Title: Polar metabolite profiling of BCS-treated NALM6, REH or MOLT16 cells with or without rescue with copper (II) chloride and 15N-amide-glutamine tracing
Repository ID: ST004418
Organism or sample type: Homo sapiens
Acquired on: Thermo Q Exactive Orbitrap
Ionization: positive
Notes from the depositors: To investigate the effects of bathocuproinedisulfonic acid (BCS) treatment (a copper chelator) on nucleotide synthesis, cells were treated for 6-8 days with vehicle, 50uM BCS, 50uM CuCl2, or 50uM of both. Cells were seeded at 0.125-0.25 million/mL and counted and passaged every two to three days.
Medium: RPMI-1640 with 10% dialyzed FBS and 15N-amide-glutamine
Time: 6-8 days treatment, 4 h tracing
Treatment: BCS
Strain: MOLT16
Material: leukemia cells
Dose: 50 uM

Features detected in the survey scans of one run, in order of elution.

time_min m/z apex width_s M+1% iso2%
3.44 117.066 5.5e5 9 - -
3.44 141.066 5.3e5 21 - -
3.44 102.066 5.3e5 6 - -
3.44 131.082 5.2e5 6 - -
3.44 168.113 5.0e5 7 - -
3.44 195.088 5.0e5 7 - -
3.44 134.071 5.0e5 9 - -
3.44 206.104 4.8e5 7 - -
3.44 209.103 4.8e5 6 - -
3.44 168.077 4.7e5 6 - -
3.44 145.097 4.6e5 6 - -
3.44 208.119 4.5e5 9 - -
3.44 182.093 4.4e5 9 - -
3.44 164.082 4.3e5 9 - -
3.44 158.093 4.2e5 9 - -
3.44 184.108 4.2e5 7 - -
3.44 205.108 4.0e5 6 - -
3.44 129.066 4.0e5 6 - -
3.44 185.103 4.0e5 6 - -
3.44 232.119 3.9e5 6 - -
3.44 124.051 3.9e5 15 - -
3.44 236.114 3.9e5 6 - -
3.44 139.087 3.6e5 19 - -
3.44 218.103 3.6e5 7 - -
3.44 224.114 3.6e5 7 - -
3.44 100.039 3.6e5 15 - -
3.44 172.108 3.5e5 6 - -
3.44 188.093 3.5e5 12 - -
3.44 211.119 3.3e5 6 - -
3.44 207.124 3.2e5 7 - -
3.44 221.103 3.0e5 7 - -
3.44 207.088 3.0e5 4 - -
3.44 199.119 3.0e5 7 - -
3.44 152.071 2.9e5 19 - -
3.44 127.050 2.9e5 13 - -
3.44 181.072 2.9e5 6 - -
3.44 116.082 2.9e5 9 - -
3.44 186.088 2.9e5 9 - -
3.44 222.098 2.9e5 13 - -
3.44 248.114 2.8e5 7 - -
3.44 234.134 2.8e5 7 - -
3.44 223.119 2.7e5 9 - -
3.44 180.077 2.6e5 7 - -
3.44 250.129 2.6e5 7 - -
3.44 178.098 2.6e5 9 - -
3.44 194.093 2.6e5 18 - -
3.44 177.077 2.6e5 7 - -
3.44 210.099 2.5e5 16 - -
3.44 75.055 2.5e5 21 - -
3.44 154.061 2.4e5 10 - -
3.44 139.050 2.4e5 31 - -
3.44 238.129 2.4e5 10 - -
3.44 169.072 2.4e5 9 - -
3.44 146.093 2.3e5 19 - -
3.44 171.088 2.3e5 7 - -
3.44 212.114 2.3e5 9 - -
3.44 153.066 2.2e5 18 - -
3.44 233.114 2.1e5 10 - -
3.44 246.134 2.1e5 6 - -
3.44 198.088 2.1e5 16 - -
3.44 234.098 2.1e5 13 - -
3.44 259.129 2.1e5 13 - -
3.44 182.104 2.0e5 15 - -
3.44 157.097 2.0e5 15 - -
3.44 263.124 2.0e5 16 - -
3.44 173.082 2.0e5 12 - -
3.44 157.072 2.0e5 7 - -
3.44 252.109 2.0e5 21 - -
3.44 235.130 1.9e5 18 - -
3.44 199.083 1.9e5 9 - -
3.44 245.114 1.8e5 28 - -
3.44 219.099 1.8e5 10 - -
3.44 120.056 1.8e5 106 - -
3.44 141.102 1.8e5 18 - -
3.44 126.055 1.7e5 32 - -
3.44 275.124 1.7e5 9 - -
3.44 231.135 1.7e5 139 - -
3.44 517.015 1.7e5 23 - -
3.44 219.124 1.7e5 9 - -
3.44 229.119 1.7e5 10 - -
3.44 203.104 1.7e5 36 - -
3.44 216.124 1.6e5 38 - -
3.44 277.140 1.6e5 7 - -
3.44 219.135 1.6e5 105 - -
3.44 147.077 1.5e5 24 - -
3.44 108.056 1.5e5 54 - -
3.44 306.081 1.5e5 28 - -
3.44 162.103 1.4e5 9 - -
3.44 191.129 1.4e5 13 - -
3.44 243.097 1.3e5 36 - -
3.44 133.061 1.3e5 15 - -
3.44 123.041 1.2e5 61 - -
3.44 210.135 1.2e5 6 - -
3.44 132.077 1.1e5 13 - -
3.46 157.061 1.8e5 22 - -
3.46 125.107 1.7e5 22 - -
3.46 114.055 1.6e5 76 - -
3.46 139.123 1.5e5 18 - -
3.46 128.071 1.3e5 135 - -
3.46 284.294 1.2e5 124 - -
